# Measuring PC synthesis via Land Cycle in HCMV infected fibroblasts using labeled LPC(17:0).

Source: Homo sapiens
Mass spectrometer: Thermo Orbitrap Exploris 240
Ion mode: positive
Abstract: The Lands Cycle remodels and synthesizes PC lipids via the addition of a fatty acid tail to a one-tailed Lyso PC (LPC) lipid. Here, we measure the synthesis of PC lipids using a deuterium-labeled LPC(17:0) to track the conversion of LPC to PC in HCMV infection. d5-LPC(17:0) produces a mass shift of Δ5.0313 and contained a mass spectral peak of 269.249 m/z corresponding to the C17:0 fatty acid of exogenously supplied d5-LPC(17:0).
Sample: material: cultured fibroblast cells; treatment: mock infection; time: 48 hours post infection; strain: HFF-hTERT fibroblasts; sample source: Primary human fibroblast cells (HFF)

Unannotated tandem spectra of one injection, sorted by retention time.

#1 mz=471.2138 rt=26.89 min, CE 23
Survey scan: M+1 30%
strong (>30%): 471.2143
medium (5-30%): 395.2484 341.3114 405.3187 304.8154 347.1504 428.7987 89.0593 173.1157 96.8661
weak (<5%): 88.8695 92.9609

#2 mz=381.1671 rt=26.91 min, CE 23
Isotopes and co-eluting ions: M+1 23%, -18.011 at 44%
strong (>30%): 381.1673
weak (<5%): 340.3075 119.9995 170.8536 148.0580

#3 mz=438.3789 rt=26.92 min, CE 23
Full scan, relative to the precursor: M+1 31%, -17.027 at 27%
strong (>30%): 239.1501 81.0296 297.1140 199.0859

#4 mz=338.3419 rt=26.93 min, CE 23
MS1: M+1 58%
strong (>30%): 338.3417
medium (5-30%): 321.3149 303.3057
weak (<5%): 281.0490 222.9029

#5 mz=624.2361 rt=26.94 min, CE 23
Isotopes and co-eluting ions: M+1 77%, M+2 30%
strong (>30%): 88.9783 169.9370 275.8225 315.3156 484.9725 426.0449

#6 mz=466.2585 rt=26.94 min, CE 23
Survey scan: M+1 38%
strong (>30%): 101.3842 61.2223 65.5187 107.3504 50.3530 59.4825 122.4798 211.5738 168.3288

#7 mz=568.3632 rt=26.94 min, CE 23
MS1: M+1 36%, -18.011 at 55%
strong (>30%): 120.9888 243.9719 96.0367 138.8344 196.1790 62.9434 521.9819

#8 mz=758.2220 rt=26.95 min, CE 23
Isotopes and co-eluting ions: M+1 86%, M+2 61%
strong (>30%): 299.0615 429.0882 503.1071 355.0698 359.0281 415.0363 281.0506
medium (5-30%): 239.0954 184.0733 225.0435 295.1033 167.0554 149.0451 221.0844

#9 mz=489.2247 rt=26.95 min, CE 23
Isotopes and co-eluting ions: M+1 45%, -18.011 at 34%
strong (>30%): 489.2252
weak (<5%): 418.9919 435.2812 400.9824 98.0910 86.0940 251.8148 55.0280

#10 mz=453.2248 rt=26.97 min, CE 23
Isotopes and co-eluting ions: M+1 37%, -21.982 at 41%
strong (>30%): 453.2245
medium (5-30%): 104.1356 267.0681

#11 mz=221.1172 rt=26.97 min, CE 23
strong (>30%): 221.1171
medium (5-30%): 90.9767 107.0374
weak (<5%): 183.9026 78.0074 68.0340 165.1848

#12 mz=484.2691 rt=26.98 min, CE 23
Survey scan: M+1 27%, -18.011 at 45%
strong (>30%): 484.2742
medium (5-30%): 89.0597 467.3555 70.0437 275.0689 454.9690 202.1565

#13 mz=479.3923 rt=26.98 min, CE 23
strong (>30%): 89.0595 314.0556 255.8775 156.1457 86.9380

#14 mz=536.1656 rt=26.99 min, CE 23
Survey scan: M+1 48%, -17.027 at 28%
strong (>30%): 299.0614 281.0516 415.0370 275.2831
medium (5-30%): 210.2082 114.9763 478.2426 153.8016 464.1875 60.9936 94.1039

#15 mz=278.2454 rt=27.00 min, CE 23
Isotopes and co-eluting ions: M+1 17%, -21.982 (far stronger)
strong (>30%): 278.2452
weak (<5%): 92.0513 149.0236 103.1161 181.8616 200.8941 190.1092

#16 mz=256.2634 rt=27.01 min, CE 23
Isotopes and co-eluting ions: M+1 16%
strong (>30%): 256.2632

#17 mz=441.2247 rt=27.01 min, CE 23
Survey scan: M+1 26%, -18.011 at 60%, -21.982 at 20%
strong (>30%): 441.2244
weak (<5%): 113.1164 191.9720 374.7968 257.8660 123.0777 208.7828 394.1706

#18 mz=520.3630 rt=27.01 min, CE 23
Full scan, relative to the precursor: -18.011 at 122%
strong (>30%): 420.9105 174.0429 300.0625 432.0253 95.0693 204.8540 198.1091 91.0228

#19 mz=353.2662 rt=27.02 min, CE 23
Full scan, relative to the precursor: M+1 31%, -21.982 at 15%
strong (>30%): 353.2662
weak (<5%): 284.0709 115.8936 125.9356 54.9986

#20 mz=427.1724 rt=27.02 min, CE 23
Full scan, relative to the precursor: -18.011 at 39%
strong (>30%): 427.1725
medium (5-30%): 382.3359
weak (<5%): 414.2153 385.2441 233.7543 54.0191

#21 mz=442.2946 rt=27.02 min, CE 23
strong (>30%): 442.2999
medium (5-30%): 69.8894 157.0905 89.0962 51.9917

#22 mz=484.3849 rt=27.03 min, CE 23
strong (>30%): 89.0599 467.3578 396.2803 225.7850 206.0800 348.0455 153.0984 168.9809

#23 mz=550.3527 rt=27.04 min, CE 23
strong (>30%): 127.6825 88.5127 179.1170 453.0096 113.2940 120.8039 62.0339 231.3218 82.1971 62.3265 108.3252 207.6066 186.6202

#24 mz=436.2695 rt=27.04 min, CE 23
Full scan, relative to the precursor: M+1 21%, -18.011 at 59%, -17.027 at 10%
strong (>30%): 78.3749 60.2630 178.2391 59.4748 140.7762 183.5340 105.9107

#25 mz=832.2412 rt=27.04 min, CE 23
strong (>30%): 355.0699
medium (5-30%): 221.0848 299.0624 415.0369 281.0510 239.0955 359.0307 152.9160 237.9532 234.9751 481.4674 157.1659 310.1815

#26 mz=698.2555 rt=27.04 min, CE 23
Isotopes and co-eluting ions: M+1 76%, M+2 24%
strong (>30%): 295.1039 239.0949 369.1221 339.8189 136.0692 120.0391 221.0839 354.6891 239.1839

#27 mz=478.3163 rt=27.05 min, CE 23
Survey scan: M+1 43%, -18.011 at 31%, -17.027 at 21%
strong (>30%): 202.0657 404.8748 166.2144 100.9542 368.3955 242.7813 71.0377 206.0763

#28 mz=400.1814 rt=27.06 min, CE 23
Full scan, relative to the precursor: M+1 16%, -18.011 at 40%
strong (>30%): 400.1812
medium (5-30%): 134.1175 202.0657
weak (<5%): 116.1070 381.3557 67.9889 369.1730 241.0198 297.9761 164.0222

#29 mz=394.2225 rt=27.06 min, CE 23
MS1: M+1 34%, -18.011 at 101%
strong (>30%): 242.9558 284.0051 227.0475

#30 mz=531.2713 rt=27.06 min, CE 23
strong (>30%): 531.2718
medium (5-30%): 102.0271 198.8961 66.8857 145.0290 68.0524 120.9801 175.9549 249.1283

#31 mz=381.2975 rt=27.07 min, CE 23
strong (>30%): 381.2978
medium (5-30%): 142.0096 141.1476 193.8418 266.9782 50.9083 290.7497

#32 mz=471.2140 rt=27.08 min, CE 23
strong (>30%): 471.2146
medium (5-30%): 237.1333 155.0624 405.3224 140.0069 283.7631 380.6874 135.0491 105.9420

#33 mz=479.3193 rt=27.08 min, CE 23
strong (>30%): 464.3105 98.9837 174.1765 68.0240 267.2229 263.1925 214.9709 76.9425 242.8497 210.2301 150.8903

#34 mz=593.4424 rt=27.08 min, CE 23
strong (>30%): 252.2121 436.3179 412.6953 144.0223

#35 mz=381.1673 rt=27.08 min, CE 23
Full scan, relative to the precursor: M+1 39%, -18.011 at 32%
strong (>30%): 381.1671
weak (<5%): 342.0096 50.9598 126.1415 58.0375 58.0567

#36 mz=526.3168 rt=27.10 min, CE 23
strong (>30%): 327.2019 293.9027 360.8458 63.9883 60.0624 331.2061 274.0976 110.9515 245.1979 82.0341

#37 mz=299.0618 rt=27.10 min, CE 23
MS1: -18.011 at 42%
strong (>30%): 225.1278 299.0614 59.9969 104.9450

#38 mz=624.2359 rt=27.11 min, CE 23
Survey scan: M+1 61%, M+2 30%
strong (>30%): 239.0955 82.2730 369.1250 188.4865 173.3503 83.4727 77.7362 352.6474 75.6336 110.5248 80.8006

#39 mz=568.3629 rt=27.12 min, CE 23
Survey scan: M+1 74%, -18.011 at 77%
strong (>30%): 107.8464 65.6335 65.9246 355.9457 67.1022 171.7310 134.3498

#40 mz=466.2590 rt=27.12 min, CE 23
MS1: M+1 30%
strong (>30%): 371.3793 170.1501 236.2754 231.9790 165.1172 261.9166 159.8595 291.0470 60.0202

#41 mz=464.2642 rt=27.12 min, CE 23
strong (>30%): 250.3007 292.0369 288.8015 114.9572

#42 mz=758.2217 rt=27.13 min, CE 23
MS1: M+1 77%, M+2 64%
strong (>30%): 299.0619 503.1071 429.0887 355.0699 415.0368 281.0508 359.0284
medium (5-30%): 239.0948 221.0839 149.0452 184.0737 225.0436 758.2241 167.0555

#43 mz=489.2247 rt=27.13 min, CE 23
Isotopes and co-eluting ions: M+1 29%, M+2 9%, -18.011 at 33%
strong (>30%): 489.2257
weak (<5%): 400.9875 433.2552 418.9981 377.1887 156.9424 388.9638 103.9999 146.9744

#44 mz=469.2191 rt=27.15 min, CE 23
strong (>30%): 469.2197
medium (5-30%): 110.0454 147.1574 393.8064 454.8509 82.0379 407.2967 115.1578 323.3867

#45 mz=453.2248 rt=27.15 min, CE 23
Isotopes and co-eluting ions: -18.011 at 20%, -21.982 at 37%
strong (>30%): 453.2249
medium (5-30%): 411.1736 295.0709 409.0800 388.6574 409.2047 110.9270

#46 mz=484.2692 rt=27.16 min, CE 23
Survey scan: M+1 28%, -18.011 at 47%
strong (>30%): 484.2740
medium (5-30%): 467.3599 428.2892 399.1778 376.9118 63.0443 266.9063 164.0231 93.8805 140.9110 69.0331 102.0407 164.0438

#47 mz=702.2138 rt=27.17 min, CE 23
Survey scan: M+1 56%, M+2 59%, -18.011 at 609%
strong (>30%): 591.6765 358.7488 354.0822 81.0641 514.0412 295.0860

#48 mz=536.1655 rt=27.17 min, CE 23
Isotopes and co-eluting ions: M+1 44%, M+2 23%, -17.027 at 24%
strong (>30%): 299.0613 503.1061 415.0382
medium (5-30%): 199.0035 452.0916 523.7210 153.1654 325.2438 286.8217 281.0518 60.0727

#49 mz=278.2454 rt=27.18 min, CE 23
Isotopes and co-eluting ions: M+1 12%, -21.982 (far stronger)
strong (>30%): 278.2458
medium (5-30%): 149.0234 199.7805 133.0766 71.8907 242.9596

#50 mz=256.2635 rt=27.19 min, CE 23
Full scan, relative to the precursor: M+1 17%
strong (>30%): 256.2633

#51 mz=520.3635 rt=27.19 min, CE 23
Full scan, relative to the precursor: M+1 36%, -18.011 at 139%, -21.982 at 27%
strong (>30%): 254.2776 289.0244 154.8845 341.0914

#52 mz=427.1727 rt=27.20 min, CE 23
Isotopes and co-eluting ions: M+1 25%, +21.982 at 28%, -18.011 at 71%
strong (>30%): 427.1724
medium (5-30%): 371.2218 242.2503 61.0039 133.1169

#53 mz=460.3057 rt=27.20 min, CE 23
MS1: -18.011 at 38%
strong (>30%): 407.0750 157.9821 105.0520 67.9229 89.9101 80.0725

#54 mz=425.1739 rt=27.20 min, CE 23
strong (>30%): 425.1747
medium (5-30%): 407.1628 83.8847 381.7756 284.9648 124.1231 221.0442 407.2926 52.9542 85.9254

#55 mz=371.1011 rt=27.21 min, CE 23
strong (>30%): 355.0689 285.0087
medium (5-30%): 64.0252 311.1687 287.0641 307.8362 173.7962

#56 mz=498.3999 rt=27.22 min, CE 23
strong (>30%): 431.1696 481.3749 166.0242 226.7884 317.3279 98.9650 69.0548 261.0387

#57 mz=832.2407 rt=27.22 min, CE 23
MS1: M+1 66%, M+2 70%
strong (>30%): 355.0696
medium (5-30%): 299.0623 239.0950 281.0519 429.0869 359.0281 225.0428 287.3226 221.0841 623.3754 268.7255 770.3721 773.0959 347.0341

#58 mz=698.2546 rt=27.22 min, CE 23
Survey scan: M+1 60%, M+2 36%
strong (>30%): 369.1231 221.0849 295.1031 239.0950 592.8034 396.4562 408.9834 391.9852 517.2322 177.1762

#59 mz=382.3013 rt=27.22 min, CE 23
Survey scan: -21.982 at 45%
strong (>30%): 382.3007
medium (5-30%): 88.9784 378.8966 120.9920 143.1247
weak (<5%): 320.9622

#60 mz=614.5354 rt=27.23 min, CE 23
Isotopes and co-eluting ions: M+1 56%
strong (>30%): 357.0682 428.7967 393.6828 91.0106 279.9619 272.3289 117.9878 533.0153

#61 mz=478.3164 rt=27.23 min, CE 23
strong (>30%): 227.2897 414.4814 406.0093 155.9817

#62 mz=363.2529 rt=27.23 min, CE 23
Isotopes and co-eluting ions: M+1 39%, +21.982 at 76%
strong (>30%): 233.0550 141.0369

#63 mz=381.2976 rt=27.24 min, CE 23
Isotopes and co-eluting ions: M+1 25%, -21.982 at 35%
strong (>30%): 381.2975
weak (<5%): 84.9810 191.1403 70.0679 212.0551

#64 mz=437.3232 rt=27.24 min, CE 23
strong (>30%): 437.3237
medium (5-30%): 301.2111 89.0600 108.9006 188.9352 276.7628 184.0258 282.2608 147.8525 107.0652 90.9770 125.9035

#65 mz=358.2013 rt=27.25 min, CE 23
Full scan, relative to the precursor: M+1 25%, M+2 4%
strong (>30%): 106.0432 358.2001

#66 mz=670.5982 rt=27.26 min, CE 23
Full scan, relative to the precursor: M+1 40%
strong (>30%): 413.3491 475.6787 70.9477

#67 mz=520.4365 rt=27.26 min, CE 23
strong (>30%): 262.8144 118.8993 143.0053

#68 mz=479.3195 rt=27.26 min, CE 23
strong (>30%): 172.1114 434.4400 430.3241 322.6998

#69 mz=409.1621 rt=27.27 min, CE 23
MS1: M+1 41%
strong (>30%): 409.1624
medium (5-30%): 120.1343 148.8451 210.8750 304.3718 62.0549

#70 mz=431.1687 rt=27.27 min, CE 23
strong (>30%): 90.9769 361.0260 431.1678 301.2112
medium (5-30%): 423.2422 363.0127 409.4086 156.9624 188.8821 72.9998 213.9550 162.1172 401.7438 64.0814

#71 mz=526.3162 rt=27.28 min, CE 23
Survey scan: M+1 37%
strong (>30%): 327.2010 133.0862 305.9711 252.1010 238.7332 332.2483 457.0649 155.0316 292.7202 223.8934 338.1573 361.7646 382.7009 468.7548

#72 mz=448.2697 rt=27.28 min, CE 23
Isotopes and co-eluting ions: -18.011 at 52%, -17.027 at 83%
strong (>30%): 131.3867 272.0473 102.9070 53.5221 79.4462 116.1976 181.4375 129.7109 103.4446 127.0280 77.8067 127.3180 107.8212 101.4922

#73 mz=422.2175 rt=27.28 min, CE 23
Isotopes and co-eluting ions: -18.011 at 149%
strong (>30%): 90.8632 92.9883 254.9770 342.1460 223.1246 189.1105 178.9892

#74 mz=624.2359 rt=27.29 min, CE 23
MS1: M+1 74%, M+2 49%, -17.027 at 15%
strong (>30%): 369.1222 579.2189 67.8885 85.9199 235.7572 235.8636 470.8476 302.1959 93.0308

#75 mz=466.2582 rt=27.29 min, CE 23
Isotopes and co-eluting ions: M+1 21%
strong (>30%): 404.4124 230.0208 329.6618 301.9952 244.0421

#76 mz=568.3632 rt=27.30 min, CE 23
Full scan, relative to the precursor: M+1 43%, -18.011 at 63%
strong (>30%): 224.1867 232.1748 165.9690 111.1390

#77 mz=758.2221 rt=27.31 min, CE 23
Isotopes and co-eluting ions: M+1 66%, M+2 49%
strong (>30%): 299.0616 503.1066 429.0891 355.0697 415.0360 359.0283 281.0512
medium (5-30%): 239.0948 221.0845 184.0735 295.1037 225.0437 149.0450 758.2275

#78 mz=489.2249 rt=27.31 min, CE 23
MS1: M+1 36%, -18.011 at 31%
strong (>30%): 489.2253
weak (<5%): 377.1873 288.0139 105.9986 195.8311 66.0751 367.8745 57.9079 69.0393 72.0113 55.9757 152.1466

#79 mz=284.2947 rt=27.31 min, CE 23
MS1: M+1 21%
strong (>30%): 284.2946

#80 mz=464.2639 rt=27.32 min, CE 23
strong (>30%): 154.8174 246.7797 64.9169 177.1623

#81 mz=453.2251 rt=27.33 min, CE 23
strong (>30%): 453.2242
medium (5-30%): 265.2332 345.3527 141.0215 109.1282 97.1192

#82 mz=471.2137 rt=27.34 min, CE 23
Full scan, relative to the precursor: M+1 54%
strong (>30%): 471.2145
medium (5-30%): 467.1342 74.9177 374.2606 405.3208 357.0895 146.8260
weak (<5%): 79.0383

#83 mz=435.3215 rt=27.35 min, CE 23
strong (>30%): 77.8989 272.9538 348.0410

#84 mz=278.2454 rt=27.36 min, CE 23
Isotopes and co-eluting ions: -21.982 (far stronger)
strong (>30%): 149.0232 278.2454
medium (5-30%): 206.8875 129.9106 145.9792

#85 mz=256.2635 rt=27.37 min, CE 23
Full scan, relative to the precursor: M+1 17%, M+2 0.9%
strong (>30%): 256.2632

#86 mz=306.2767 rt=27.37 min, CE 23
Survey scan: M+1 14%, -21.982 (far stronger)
strong (>30%): 306.2764
medium (5-30%): 115.0329 179.0123 120.9946 88.9783 174.8893 63.0963

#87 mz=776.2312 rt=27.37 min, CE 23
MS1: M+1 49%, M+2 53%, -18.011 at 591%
strong (>30%): 591.5337 355.0700 371.1026 429.0891
medium (5-30%): 331.3789 317.0497 189.8186 528.4140

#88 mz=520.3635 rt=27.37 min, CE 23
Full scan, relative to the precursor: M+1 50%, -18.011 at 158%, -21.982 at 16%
strong (>30%): 480.4590 101.8508 136.0054 454.6885

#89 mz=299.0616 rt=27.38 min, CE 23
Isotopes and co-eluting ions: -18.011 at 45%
strong (>30%): 225.1280 299.0624 202.0656 161.0364 114.8372 264.0716

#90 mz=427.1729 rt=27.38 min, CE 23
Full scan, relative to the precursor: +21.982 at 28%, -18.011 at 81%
strong (>30%): 427.1726
medium (5-30%): 128.8857
weak (<5%): 111.8961

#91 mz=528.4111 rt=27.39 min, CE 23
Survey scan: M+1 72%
strong (>30%): 89.0597 133.0862 484.3521 314.1625 177.1702 143.9600 67.0444 59.9560 396.2364
